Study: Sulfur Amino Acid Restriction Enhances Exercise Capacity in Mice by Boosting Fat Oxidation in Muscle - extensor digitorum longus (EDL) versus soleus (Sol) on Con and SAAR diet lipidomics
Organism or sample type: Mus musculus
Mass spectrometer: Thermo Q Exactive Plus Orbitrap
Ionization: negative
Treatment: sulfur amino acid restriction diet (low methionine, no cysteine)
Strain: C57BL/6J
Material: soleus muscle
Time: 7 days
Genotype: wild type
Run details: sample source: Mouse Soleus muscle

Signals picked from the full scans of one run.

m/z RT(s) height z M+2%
591.454 980 1.7e5 - -
888.671 980 1.6e5 - -
872.544 980 1.5e5 - -
259.816 980 1.3e5 - -
933.705 981 2.6e5 1 -
549.525 981 1.5e5 - -
819.597 981 1.3e5 - -
832.645 983 6.6e5 1 -
846.600 983 3.1e5 1 -
636.594 983 2.9e5 - -
754.358 983 2.5e5 - -
756.355 983 2.2e5 - -
978.734 983 2.2e5 - -
938.692 983 1.9e5 1 -
757.612 983 1.8e5 - -
865.675 983 1.8e5 - -
675.501 983 1.8e5 - -
796.667 983 1.3e5 - -
988.753 983 1.3e5 - -
700.519 984 1.1e6 1 8
776.418 984 1.0e6 1 12
696.549 984 4.3e5 - -
673.500 984 4.1e5 - -
699.519 984 3.2e5 - -
313.218 984 2.6e5 - -
521.437 984 2.0e5 - -
849.752 984 1.9e5 - -
639.521 984 1.8e5 - -
569.437 984 1.7e5 - -
730.574 986 7.2e5 1 19
931.662 986 3.5e5 1 -
822.603 986 2.8e5 - -
703.697 986 2.5e5 - -
877.784 986 1.6e5 1 -
954.733 986 1.6e5 - -
872.618 986 1.4e5 - -
799.664 987 6.2e5 1 18
533.530 987 4.0e5 1 -
299.202 987 3.1e5 - -
618.583 987 2.2e5 1 -
958.679 987 1.4e5 - -
825.632 987 1.4e5 - -
747.723 988 7.2e5 1 -
848.617 988 2.0e5 - -
797.608 988 1.3e5 - -
754.657 988 1.3e5 - -
681.580 990 1.2e6 1 26
683.527 990 1.1e6 1 -
657.580 990 2.8e5 - -
625.438 990 2.6e5 1 -
630.561 990 2.0e5 - -
815.337 990 1.4e5 - -
850.753 990 1.4e5 - -
698.631 991 5.0e5 - -
787.755 991 4.2e5 1 -
959.721 991 3.8e5 1 -
899.724 991 3.7e5 - -
687.666 991 2.6e5 1 -
674.587 991 1.9e5 - -
690.605 991 1.8e5 - -
773.589 991 1.3e5 - -
573.502 991 1.3e5 - -
644.598 992 7.0e5 1 -
726.535 992 6.6e5 - -
953.731 992 2.3e5 - -
659.526 992 1.8e5 - -
718.315 992 1.5e5 - -
845.797 992 1.4e5 - -
723.560 994 1.1e6 1 -
979.745 994 6.0e5 1 -
742.332 994 5.7e5 1 35
724.644 994 5.2e5 1 -
682.527 994 3.4e5 - -
501.431 994 2.6e5 1 -
944.657 994 2.4e5 1 36
722.560 994 2.3e5 - -
557.437 994 2.0e5 1 -
912.715 994 1.4e5 - -
789.625 995 8.7e5 1 -
654.579 995 7.5e5 1 -
758.607 995 5.4e5 - -
703.509 995 4.1e5 - -
730.528 995 2.3e5 - -
771.560 995 2.1e5 - -
725.535 995 1.3e5 - -
571.452 997 7.2e5 1 -
627.560 997 4.5e5 1 -
642.561 997 3.6e5 1 -
709.540 997 2.8e5 1 -
761.738 997 1.7e5 - -
606.583 997 1.6e5 - -
641.537 997 1.6e5 - -
782.370 997 1.5e5 - -
591.573 997 1.5e5 - -
780.372 997 1.3e5 3 -
705.509 997 1.3e5 - -
747.560 998 4.3e5 1 -
706.527 998 3.2e5 1 -
967.709 998 1.4e5 - -
981.872 998 1.3e5 - -
679.511 999 8.5e5 1 28
753.566 999 6.7e5 1 -
669.580 999 4.8e5 1 23
750.533 999 2.5e5 - -
808.623 999 2.3e5 1 -
782.609 999 2.1e5 - -
909.704 999 1.6e5 - -
689.537 999 1.4e5 - -
753.691 999 1.4e5 - -
781.714 999 1.3e5 - -
611.563 999 1.2e5 - -
695.595 1001 4.8e5 1 -
668.577 1001 3.9e5 - -
685.542 1001 3.0e5 1 -
817.801 1001 1.8e5 - -
547.546 1001 1.8e5 - -
928.662 1001 1.6e5 1 -
563.540 1001 1.4e5 - -
902.685 1002 1.1e6 1 20
873.678 1002 1.1e6 1 17
952.708 1002 9.0e5 1 -
810.681 1002 6.7e5 1 -
836.680 1002 1.9e5 - -
877.727 1002 1.8e5 - -
878.642 1002 1.3e5 - -
864.671 1004 7.8e5 1 44
829.696 1004 2.2e5 - -
830.607 1004 1.9e5 1 -
889.720 1005 8.5e5 1 -
985.735 1005 3.5e5 1 -
667.553 1005 3.4e5 1 -
768.671 1005 1.6e5 - -
935.719 1006 7.3e5 1 -
735.697 1006 3.2e5 1 -
565.521 1008 6.8e5 1 -
632.599 1008 2.5e5 1 -
863.679 1008 2.1e5 - -
738.663 1008 2.1e5 - -
460.330 1008 2.0e5 - -
840.692 1008 1.7e5 - -
993.724 1008 1.6e5 1 -
856.623 1008 1.3e5 - -
976.715 1008 1.3e5 - -
900.715 1009 6.7e5 1 -
595.578 1009 5.6e5 1 -
800.617 1009 5.5e5 1 -
687.190 1009 2.6e5 - -
731.729 1009 2.2e5 1 -
742.662 1009 1.7e5 - -
668.621 1009 1.5e5 - -
712.647 1011 4.9e5 1 -
915.694 1011 2.8e5 - -
951.714 1011 2.1e5 - -
755.581 1011 1.8e5 - -
878.673 1011 1.5e5 - -
638.610 1012 5.7e5 - -
537.489 1012 3.6e5 1 -
826.634 1012 3.0e5 1 -
707.574 1012 2.5e5 - -
760.305 1012 1.5e5 - -
477.267 1012 1.4e5 - -
847.812 1012 1.4e5 1 -
849.683 1013 2.2e5 - -
522.534 1013 2.0e5 - -
937.689 1013 1.6e5 1 -
833.796 1013 1.3e5 - -
928.701 1015 4.7e5 1 -
765.625 1015 3.9e5 1 -
876.842 1015 2.3e5 - -
680.064 1015 2.3e5 - -
954.724 1015 1.6e5 - -
699.560 1015 1.6e5 - -
758.966 1015 1.6e5 - -
592.568 1015 1.6e5 - -
780.581 1016 6.2e5 1 18
666.605 1016 4.4e5 - -
734.593 1016 2.7e5 - -
693.570 1016 2.3e5 1 -
932.775 1016 1.4e5 - -
946.790 1016 1.2e5 - -
707.246 1018 3.6e5 - -
706.048 1018 3.6e5 1 -
771.478 1018 1.7e5 - -
505.424 1018 1.3e5 - -
891.693 1019 7.8e5 1 -
521.530 1019 5.3e5 - -
902.855 1019 4.1e5 1 -
930.887 1019 3.7e5 1 -
916.699 1019 3.2e5 - -
449.436 1019 3.1e5 - -
972.806 1019 2.2e5 1 -
732.635 1019 2.0e5 - -
631.508 1019 2.0e5 1 -
652.588 1019 1.9e5 - -
750.591 1019 1.9e5 - -
981.763 1019 1.8e5 1 -
874.634 1019 1.7e5 - -
717.570 1019 1.5e5 - -
509.494 1019 1.3e5 - -
529.462 1020 7.0e5 1 -
884.721 1020 3.5e5 1 -
786.630 1020 3.4e5 1 -
958.791 1020 2.8e5 1 -
860.673 1020 1.6e5 1 -
637.541 1020 1.6e5 - -
986.824 1020 1.4e5 - -
577.556 1020 1.3e5 - -
580.567 1020 1.3e5 - -
944.773 1020 1.3e5 - -
549.561 1022 1.0e6 1 10
941.710 1022 5.3e5 1 -
789.769 1022 4.9e5 1 -
664.626 1022 3.8e5 1 -
747.479 1022 2.3e5 - -
708.249 1022 1.7e5 - -
735.397 1022 1.5e5 - -
850.633 1023 2.2e5 1 -
301.217 1023 1.5e5 - -
771.981 1023 1.3e5 - -
804.449 1025 9.9e5 1 12
987.750 1025 8.1e5 1 -
841.628 1025 2.6e5 - -
657.524 1025 2.6e5 1 -
791.641 1025 2.4e5 1 -
964.709 1025 1.5e5 - -
963.704 1025 1.3e5 - -
690.642 1026 5.0e5 1 -
829.801 1026 3.2e5 1 -
559.453 1026 2.8e5 1 -
639.631 1026 2.5e5 - -
890.684 1026 2.2e5 - -
731.584 1027 5.1e5 1 -
914.731 1027 4.0e5 1 -
995.740 1027 2.9e5 1 -
752.677 1027 2.7e5 - -
901.741 1027 2.6e5 1 -
704.621 1027 1.6e5 - -
814.634 1027 1.3e5 1 -
726.663 1029 8.6e5 1 -
573.468 1029 6.3e5 1 -
711.558 1029 5.1e5 1 -
683.639 1029 4.1e5 - -
893.664 1029 2.8e5 1 -
729.713 1029 2.3e5 1 -
747.980 1029 2.1e5 - -
784.625 1029 1.7e5 - -
732.655 1029 1.4e5 - -
783.592 1029 1.3e5 - -
575.578 1030 2.9e5 1 -
702.619 1030 1.9e5 - -
803.786 1030 1.2e5 - -
967.724 1032 7.4e5 1 -
937.735 1032 7.1e5 1 21
653.470 1032 2.3e5 - -
904.698 1032 2.1e5 - -
710.659 1032 1.4e5 - -
770.364 1034 6.9e5 1 37
890.857 1034 2.1e5 - -
597.583 1034 2.0e5 1 -
822.757 1034 1.7e5 - -
894.370 1034 1.6e5 - -
946.793 1034 1.6e5 - -
738.663 1034 1.6e5 - -
859.849 1034 1.4e5 - -
990.629 1034 1.4e5 - -
679.637 1036 4.0e5 1 -
695.217 1036 1.8e5 - -
615.550 1036 1.7e5 1 51
901.711 1036 1.6e5 1 -
995.788 1036 1.6e5 1 -
825.638 1036 1.6e5 - -
720.652 1037 1.1e6 1 15
898.735 1037 1.3e5 - -
919.679 1039 5.8e5 1 -
906.671 1039 3.1e5 1 46
953.732 1039 2.1e5 - -
713.570 1039 1.3e5 - -
748.486 1040 2.4e5 2 -
939.704 1040 2.3e5 1 -
933.688 1040 1.9e5 1 -
877.714 1040 1.9e5 - -
745.744 1040 1.7e5 - -
979.744 1041 4.5e5 1 -
810.613 1041 2.7e5 - -
827.620 1041 2.7e5 - -
887.643 1041 2.4e5 1 -
678.642 1041 2.4e5 - -
733.600 1041 1.9e5 - -
966.721 1041 1.9e5 - -
298.943 1041 1.5e5 - -
956.731 1041 1.3e5 - -
589.593 1041 1.2e5 - -
989.766 1043 9.9e5 1 23
697.564 1043 1.7e5 - -
758.945 1043 1.5e5 - -
992.735 1043 1.5e5 - -
773.775 1043 1.3e5 - -
828.651 1044 1.1e6 1 16
965.713 1044 1.9e5 - -
869.665 1044 1.6e5 1 45
927.730 1046 2.7e5 1 -
770.689 1046 1.8e5 - -
945.695 1047 7.5e5 1 -
972.710 1047 3.3e5 1 -
697.656 1047 2.4e5 - -
724.487 1047 2.0e5 2 -
783.699 1047 1.6e5 - -
666.641 1048 9.4e5 1 -
565.521 1048 2.8e5 - -
747.479 1048 1.6e5 - -
895.680 1050 8.7e5 1 -
898.681 1050 2.0e5 - -
757.647 1050 1.4e5 1 -
738.663 1050 1.4e5 - -
577.593 1051 9.3e5 1 9
932.904 1051 2.0e5 1 -
729.616 1051 1.9e5 - -
974.822 1051 1.8e5 1 -
749.493 1051 1.4e5 - -
692.658 1053 8.5e5 1 11
808.613 1053 6.6e5 1 -
960.805 1053 2.5e5 1 -
790.613 1053 2.4e5 1 -
904.871 1053 2.3e5 - -
735.398 1053 1.6e5 - -
811.621 1053 1.5e5 - -
988.838 1053 1.4e5 - -
831.817 1054 4.8e5 1 -
734.669 1054 3.7e5 - -
746.641 1055 4.7e5 - -
953.745 1055 2.9e5 1 -
787.657 1057 5.5e5 - -
871.849 1057 1.9e5 1 -
659.539 1057 1.7e5 - -
822.641 1058 5.3e5 1 -
903.729 1058 4.6e5 1 -
758.975 1058 1.6e5 - -
725.493 1058 1.6e5 2 -
832.480 1059 7.5e5 1 -
563.577 1059 4.1e5 1 -
709.601 1059 3.4e5 1 -
993.740 1059 2.2e5 1 -
741.616 1061 9.4e5 - -
771.662 1061 8.6e5 1 17
757.611 1061 4.8e5 - -
477.468 1061 4.4e5 1 -
780.709 1061 2.2e5 1 -
762.510 1061 2.1e5 - -
879.685 1061 1.8e5 - -
754.694 1062 6.1e5 1 -
895.725 1062 4.6e5 1 -
879.730 1062 3.8e5 1 -
707.668 1062 3.5e5 - -
696.633 1062 2.0e5 - -
925.705 1062 1.9e5 - -
784.705 1062 1.7e5 - -
855.686 1062 1.4e5 - -
993.791 1062 1.4e5 - -
933.731 1064 3.5e5 - -
905.702 1064 2.6e5 1 -
753.579 1064 2.2e5 - -
957.736 1064 1.9e5 - -
712.674 1064 1.6e5 - -
730.648 1064 1.5e5 - -
201.077 1064 1.3e5 - -
929.745 1065 7.1e5 1 -
591.609 1065 6.8e5 - -
752.676 1065 1.7e5 - -
801.807 1066 7.6e5 1 19
680.659 1066 3.9e5 - -
864.804 1066 3.3e5 1 -
698.625 1066 3.2e5 - -
725.642 1066 2.3e5 - -
882.705 1066 2.1e5 - -
837.786 1066 1.7e5 1 -
617.625 1066 1.5e5 - -
825.413 1068 1.1e6 1 -
726.561 1068 4.8e5 1 -
662.643 1068 2.4e5 - -
922.401 1068 1.8e5 - -
751.692 1068 1.3e5 - -
798.394 1069 3.4e5 1 43
592.612 1069 2.7e5 - -
760.288 1069 2.0e5 - -
905.745 1071 7.7e5 1 -
959.752 1071 4.4e5 - -
883.705 1071 1.6e5 - -
787.791 1071 1.3e5 - -
881.702 1072 2.9e5 - -
955.761 1073 6.8e5 1 -
958.740 1073 2.5e5 - -
794.727 1073 1.4e5 - -
997.765 1075 4.5e5 1 -
960.755 1075 2.5e5 - -
934.738 1076 3.9e5 - -
907.716 1076 3.6e5 1 -
639.630 1076 3.0e5 1 -
625.614 1076 1.6e5 1 -
768.710 1078 3.1e5 1 -
798.720 1078 2.1e5 1 -
